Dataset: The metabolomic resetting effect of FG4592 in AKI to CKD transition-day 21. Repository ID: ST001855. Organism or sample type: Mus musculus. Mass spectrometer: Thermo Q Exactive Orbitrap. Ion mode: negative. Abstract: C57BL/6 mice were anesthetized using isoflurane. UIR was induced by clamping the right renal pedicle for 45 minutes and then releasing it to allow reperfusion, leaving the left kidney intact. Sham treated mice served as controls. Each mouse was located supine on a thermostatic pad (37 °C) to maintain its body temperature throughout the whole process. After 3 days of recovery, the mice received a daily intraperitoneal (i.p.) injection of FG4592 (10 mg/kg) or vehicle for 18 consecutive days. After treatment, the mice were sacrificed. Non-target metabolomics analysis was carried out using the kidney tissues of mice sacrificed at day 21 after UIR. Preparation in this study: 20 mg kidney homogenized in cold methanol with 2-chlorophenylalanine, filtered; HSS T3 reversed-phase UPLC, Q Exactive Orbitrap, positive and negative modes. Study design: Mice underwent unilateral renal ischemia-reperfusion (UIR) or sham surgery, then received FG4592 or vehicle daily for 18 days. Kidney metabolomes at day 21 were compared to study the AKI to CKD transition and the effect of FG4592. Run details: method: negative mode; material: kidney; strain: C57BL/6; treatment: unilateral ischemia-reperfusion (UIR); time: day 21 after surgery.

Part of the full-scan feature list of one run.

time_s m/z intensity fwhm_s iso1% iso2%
616 137.023 3.2e5 28 - -
616 126.904 1.8e5 77 - -
616 451.144 8.5e4 8 27 -
616 267.116 4.5e4 4 - -
616 257.140 3.8e4 8 - -
616 109.039 3.4e4 48 - -
617 151.039 2.3e5 7 - -
617 386.970 1.5e5 9 28 -
617 353.234 1.1e5 9 22 -
617 315.197 9.3e4 12 - -
617 371.006 9.0e4 9 - -
617 277.145 5.7e4 6 - -
617 373.003 4.9e4 8 - -
617 639.270 4.9e4 9 - -
618 622.258 8.0e5 6 69 -
618 414.214 4.6e5 11 22 -
618 324.021 4.2e5 6 - -
618 172.957 3.2e5 26 - -
618 387.195 2.7e5 10 22 31
618 288.044 2.3e5 8 15 -
618 289.042 1.8e5 9 - -
618 154.946 1.6e5 8 - -
618 326.018 1.5e5 6 - -
618 327.015 9.1e4 7 - -
618 275.097 7.6e4 6 - -
618 251.096 5.7e4 5 - -
618 395.211 5.7e4 6 - -
618 252.161 3.9e4 4 - -
618 404.981 3.6e4 12 - -
618 188.056 3.5e4 46 - -
618 118.964 3.5e4 29 - -
618 150.000 3.0e4 13 - -
619 538.267 4.8e5 10 36 10
619 383.211 2.4e5 6 21 -
619 183.102 1.9e5 16 - -
619 301.121 1.3e5 10 - -
619 400.999 8.2e4 7 29 47
619 171.831 6.0e4 6 - -
619 428.018 5.7e4 13 - -
619 411.243 5.3e4 5 - -
619 392.212 3.9e4 16 - -
619 390.196 3.7e4 7 - -
619 267.161 3.7e4 18 - -
619 241.144 3.1e4 28 - -
620 383.127 4.0e5 4 - -
620 135.970 3.6e5 42 - -
620 410.146 2.2e5 3 - -
620 498.290 1.3e5 4 - -
620 385.124 1.2e5 3 - -
620 281.143 5.9e4 4 - -
620 223.046 3.2e4 42 - -
621 255.160 3.4e4 12 - -
621 197.118 3.2e4 7 - -
622 252.073 4.2e4 6 - -
622 118.050 2.9e5 53 - -
623 134.046 6.5e5 15 - -
623 514.285 2.3e5 4 24 -
623 125.899 4.7e4 14 - -
623 161.023 3.7e4 113 - -
624 136.998 3.0e5 11 7 -
624 145.049 1.9e5 204 - -
624 614.261 1.7e5 4 61 -
624 598.248 1.5e5 4 44 -
624 315.161 4.9e4 11 - -
625 115.919 2.9e5 60 - -
625 213.113 5.4e4 11 - -
625 247.098 3.1e4 5 - -
625 404.105 3.0e4 17 - -
626 394.227 2.7e5 4 25 -
626 223.028 1.4e5 3 - -
626 241.039 7.5e4 3 - -
626 378.196 3.8e4 4 - -
626 364.181 7.5e4 3 - -
627 264.124 5.0e4 5 - -
627 233.118 3.2e4 8 - -
627 397.227 4.9e5 5 18 -
627 273.044 5.1e4 5 - -
628 87.007 3.9e5 6 - -
628 201.149 8.6e4 18 - -
628 127.002 3.3e4 5 - -
629 135.970 3.4e5 5 - -
629 381.196 5.5e4 9 - -
629 125.899 3.8e4 3 - -
630 201.906 4.5e4 12 - -
630 150.000 3.0e4 11 - -
630 255.067 4.5e5 3 - -
630 628.259 3.6e5 3 58 -
630 118.050 2.8e5 1 - -
631 87.007 4.1e5 3 - -
631 283.062 1.1e5 3 19 -
631 119.946 7.0e4 16 - -
631 406.228 6.7e4 5 - -
631 151.025 2.8e5 246 6 -
631 251.096 6.9e4 4 - -
631 280.983 6.8e4 5 - -
632 344.979 8.3e4 4 - -
632 135.893 4.2e5 2 - -
632 136.998 3.3e5 7 - -
632 129.018 2.5e5 317 - -
632 235.953 4.9e4 18 - -
632 167.931 3.5e4 15 - -
632 180.972 3.5e4 14 - -
633 146.965 3.2e5 16 - -
633 403.190 7.5e4 3 - -
633 152.045 3.2e4 49 - -
633 329.234 1.6e5 24 - -
634 116.070 8.1e5 20 - -
634 150.000 2.8e5 4 - -
634 327.076 3.9e4 2 - -
634 397.260 3.2e4 7 - -
634 245.044 3.0e4 13 - -
635 134.046 6.6e5 3 - -
635 135.893 4.4e5 8 - -
635 360.186 7.1e4 4 - -
635 394.227 6.4e4 6 - -
635 349.203 4.7e4 10 - -
635 158.045 4.2e4 75 - -
635 582.253 3.0e4 6 - -
635 509.174 2.9e4 3 - -
636 88.002 5.3e4 164 - -
636 365.175 4.9e4 4 - -
636 294.063 5.6e5 8 9 5
636 87.007 4.0e5 9 - -
636 267.044 1.6e5 7 - -
636 209.071 1.0e5 7 - -
636 349.003 6.4e4 7 - -
636 551.202 3.7e4 5 - -
636 195.102 3.2e4 9 - -
637 497.138 4.5e5 7 33 15
637 209.077 3.3e5 6 14 -
637 239.096 2.7e5 5 - -
637 383.051 2.6e5 6 17 -
637 216.853 2.0e5 5 - -
637 153.867 1.5e5 6 - -
637 171.831 1.3e5 6 - -
637 383.211 1.3e5 7 - -
637 484.187 1.2e5 6 - -
637 345.061 7.6e4 7 - -
637 269.041 6.5e4 6 - -
637 611.224 4.6e4 4 - -
637 563.326 3.2e4 4 - -
637 223.046 3.0e4 9 - -
637 173.828 2.9e4 6 - -
638 197.807 6.8e5 4 - -
638 134.046 6.7e5 4 - -
638 195.810 5.3e5 4 - -
638 309.011 5.2e5 5 - -
638 277.073 4.9e5 7 8 -
638 419.179 4.9e5 4 - -
638 199.805 3.5e5 4 - -
638 118.050 3.1e5 11 - -
638 125.034 3.0e5 109 - -
638 167.836 2.5e5 7 - -
638 169.833 2.4e5 7 - -
638 96.958 1.6e5 6 - -
638 148.060 1.5e5 351 - -
638 255.822 1.4e5 4 - -
638 155.864 1.4e5 6 - -
638 561.311 1.4e5 4 - -
638 257.819 1.3e5 4 - -
638 95.950 8.9e4 5 - -
638 294.831 5.6e4 6 - -
638 213.879 5.3e4 7 - -
638 187.108 5.3e4 7 - -
638 195.077 4.3e4 8 - -
638 238.913 4.1e4 10 - -
640 131.034 2.8e5 270 - -
640 330.237 3.6e4 24 - -
640 325.202 2.9e4 17 - -
641 135.970 3.3e5 8 - -
641 397.227 3.2e5 10 19 -
641 598.248 9.5e4 3 44 -
641 199.036 3.9e4 8 - -
641 285.135 3.7e4 4 - -
641 334.996 3.3e4 35 - -
641 154.025 3.1e4 18 - -
642 122.023 4.4e5 14 - -
642 251.096 2.7e5 6 12 -
642 275.097 1.3e5 6 - -
642 125.899 5.3e4 14 - -
643 221.085 3.2e5 5 11 -
643 353.201 7.0e4 6 - -
644 160.934 3.1e4 23 - -
645 393.156 2.6e5 4 19 -
645 383.128 8.1e4 2 - -
645 410.146 4.4e4 3 - -
645 165.066 4.4e4 33 - -
645 180.972 3.6e4 14 - -
645 136.998 3.5e5 8 - -
645 152.045 3.6e4 4 - -
645 85.028 3.1e4 22 - -
645 149.987 3.0e4 17 - -
646 134.046 6.6e5 9 - -
646 124.039 3.5e5 6 11 -
646 395.211 9.1e4 4 - -
646 329.115 7.6e4 3 - -
646 150.000 5.0e4 6 - -
646 597.239 4.2e4 4 - -
646 120.895 4.0e4 13 - -
646 185.092 3.6e4 15 - -
646 294.954 3.0e4 6 - -
646 371.208 2.0e5 4 22 -
646 318.063 1.2e5 4 - -
646 301.073 6.4e4 4 - -
646 601.324 3.7e4 16 - -
646 291.045 3.6e4 2 - -
646 341.074 3.0e4 25 - -
646 521.138 3.0e4 4 - -
647 115.919 3.6e5 23 - -
647 146.965 3.3e5 17 - -
647 315.161 6.0e4 9 - -
647 201.906 4.6e4 16 - -
647 186.076 4.1e4 15 - -
648 87.007 3.7e5 3 - -
648 221.081 5.4e4 3 - -
648 281.117 5.2e4 6 - -
648 167.931 3.0e4 15 - -
649 468.264 3.8e4 4 - -
649 217.029 3.0e4 17 - -
650 438.178 5.1e5 4 27 -
650 215.032 7.4e4 18 - -
650 301.145 5.7e4 4 - -
650 502.095 5.0e4 4 - -
650 125.899 4.9e4 9 - -
650 218.950 4.0e4 8 - -
650 269.087 3.4e4 9 - -
650 226.966 3.4e4 16 - -
650 619.261 3.3e4 2 - -
650 152.045 3.1e4 9 - -
650 104.952 2.9e4 5 - -
651 135.893 5.1e5 7 - -
651 135.970 3.7e5 15 - -
651 118.050 2.9e5 10 - -
651 117.927 2.9e5 52 11 -
651 475.107 1.9e5 4 - -
651 375.182 1.6e5 4 - -
651 119.946 7.0e4 17 - -
651 259.192 5.1e4 15 - -
651 163.024 4.6e4 14 - -
651 170.081 3.8e4 12 - -
651 195.810 3.3e4 5 - -
652 365.201 9.3e4 5 - -
652 310.990 4.1e4 14 - -
652 352.222 3.3e4 9 - -
652 271.228 3.2e4 21 - -
653 301.122 5.7e4 6 - -
653 180.029 3.5e4 17 - -
653 221.085 5.9e5 5 10 8
653 122.023 4.4e5 3 - -
653 125.899 4.1e4 3 - -
653 114.935 3.5e4 41 - -
653 223.046 3.1e4 15 - -
654 124.039 3.8e5 11 - -
654 308.993 3.7e5 31 - -
654 116.034 2.6e5 6 - -
654 351.218 1.3e5 12 - -
654 397.227 9.9e4 6 26 -
654 414.214 5.0e4 10 - -
654 271.109 4.9e4 3 - -
654 229.144 3.4e4 8 - -
654 135.893 5.2e5 4 - -
654 136.998 3.5e5 5 - -
654 152.885 6.8e4 16 - -
655 309.992 7.7e4 29 - -
655 115.943 3.7e4 22 - -
655 132.011 3.3e4 50 - -
655 142.924 1.4e5 3 - -
655 122.023 4.6e5 3 - -
655 116.034 2.6e5 5 - -
655 198.077 3.3e4 15 - -
655 309.208 3.0e4 23 - -
656 87.007 4.0e5 11 - -
656 118.050 3.0e5 7 - -
657 350.201 1.2e5 4 - -
657 197.045 3.1e4 6 - -
657 121.028 3.3e5 9 - -
657 213.879 4.9e4 7 - -
657 125.899 4.4e4 5 - -
657 336.186 4.0e4 4 - -
657 234.089 3.8e4 7 - -
657 176.011 3.4e4 24 - -
657 208.097 3.4e4 30 - -
657 271.149 3.3e4 3 - -
657 131.034 2.9e5 39 - -
657 169.833 2.4e5 7 - -
657 167.836 2.1e5 10 - -
657 362.201 1.3e5 5 22 -
657 153.867 8.7e4 12 - -
657 335.060 4.4e4 3 - -
657 438.217 4.4e4 9 - -
657 285.208 3.8e4 13 - -
657 147.019 3.6e4 53 - -
657 159.055 3.0e4 6 - -
658 209.066 7.3e5 6 4 -
658 272.884 3.7e5 5 - -
658 621.250 3.6e5 4 54 -
658 323.022 3.0e5 15 15 46
658 408.243 2.7e5 4 18 -
658 274.094 2.4e5 15 - -
658 192.911 1.9e5 32 - -
658 132.867 1.7e5 38 - -
658 389.211 1.7e5 4 24 27
658 196.902 1.3e5 40 - -
658 616.236 1.2e5 4 53 -
658 213.149 8.4e4 12 - -
658 162.841 8.3e4 3 - -
658 406.227 8.3e4 4 - -
658 195.810 8.3e4 3 - -
658 217.853 7.8e4 3 - -
658 273.884 7.8e4 6 - -
658 210.931 7.1e4 7 - -
658 466.285 5.2e4 5 - -
658 149.564 4.6e4 4 - -
658 253.074 4.5e4 4 - -
658 199.804 4.5e4 3 - -
658 366.229 3.9e4 3 - -
658 347.012 3.8e4 5 - -
658 348.186 3.8e4 4 - -
658 343.995 3.7e4 17 - -
658 161.081 3.6e4 11 - -
658 166.993 3.3e4 10 - -
658 189.076 3.3e4 6 - -
658 515.085 3.2e4 5 - -
658 193.061 3.1e4 4 - -
658 313.115 3.0e4 3 - -
659 195.905 5.6e5 41 10 -
659 216.853 3.3e5 3 - -
659 416.230 2.3e5 6 24 -
659 208.934 1.7e5 7 - -
659 171.831 1.3e5 8 - -
659 377.234 1.0e5 11 - -
659 197.807 9.1e4 4 - -
659 425.223 5.9e4 2 - -
659 337.090 5.4e4 14 - -
659 278.140 4.3e4 7 - -
659 392.212 4.3e4 4 - -
659 473.039 4.1e4 11 - -
659 173.828 3.8e4 5 - -
659 464.269 3.7e4 5 - -
659 166.834 3.2e4 3 - -
659 229.181 3.1e4 5 - -
659 232.924 3.1e4 8 - -
659 440.231 3.1e4 6 - -
659 202.072 3.0e4 8 - -
660 442.228 1.7e5 4 26 -
660 411.243 1.4e5 5 - -
660 218.103 1.3e5 13 - -
660 210.066 7.0e4 3 - -
660 400.999 3.8e4 7 - -
660 395.211 3.6e4 7 - -
660 169.061 3.3e4 86 - -
660 405.090 3.1e4 5 - -
660 249.150 2.9e4 10 - -
660 122.023 4.8e5 8 - -
660 148.043 3.9e5 144 - -
660 165.018 7.2e4 362 - -
660 94.979 4.9e4 38 - -
661 134.046 7.5e5 16 - -
661 135.894 6.4e5 5 - -
661 115.919 4.1e5 10 - -
661 142.923 2.4e5 5 - -
661 350.041 2.3e5 40 - -
661 221.086 1.2e5 5 - -
661 209.118 5.9e4 10 - -
661 500.058 3.9e4 6 - -
661 377.086 3.8e4 5 - -
661 352.037 3.6e4 11 - -
661 176.046 3.3e4 10 - -
661 177.055 3.2e4 7 - -
661 194.082 3.0e4 16 - -
662 613.253 5.7e4 3 73 -
662 283.122 4.1e4 4 - -
662 597.240 4.0e4 3 - -
662 146.081 3.1e4 6 - -
662 265.158 6.5e4 4 - -
662 453.160 4.3e4 10 - -
662 163.050 3.3e4 14 - -
662 124.050 3.1e4 33 - -
663 592.248 3.1e4 3 - -
664 299.099 4.3e4 10 - -
664 180.029 3.4e4 20 - -
664 100.039 3.1e4 9 - -
665 130.050 2.7e5 23 - -
665 116.034 2.6e5 3 - -
665 118.050 3.0e5 4 - -
666 207.102 9.1e4 5 - -
666 168.029 3.0e4 10 - -
666 394.227 7.4e5 3 18 -
666 129.974 5.9e4 22 - -
667 420.244 1.6e5 5 21 -
667 350.201 1.3e5 4 - -
667 302.089 3.4e4 3 - -
667 316.123 2.9e4 13 - -
668 627.251 7.3e5 4 66 -
668 122.023 4.1e5 5 - -
668 115.919 4.0e5 9 - -
668 135.970 3.9e5 4 - -
668 124.039 3.6e5 9 - -
668 364.207 3.1e4 3 - -
669 129.054 2.1e5 149 - -
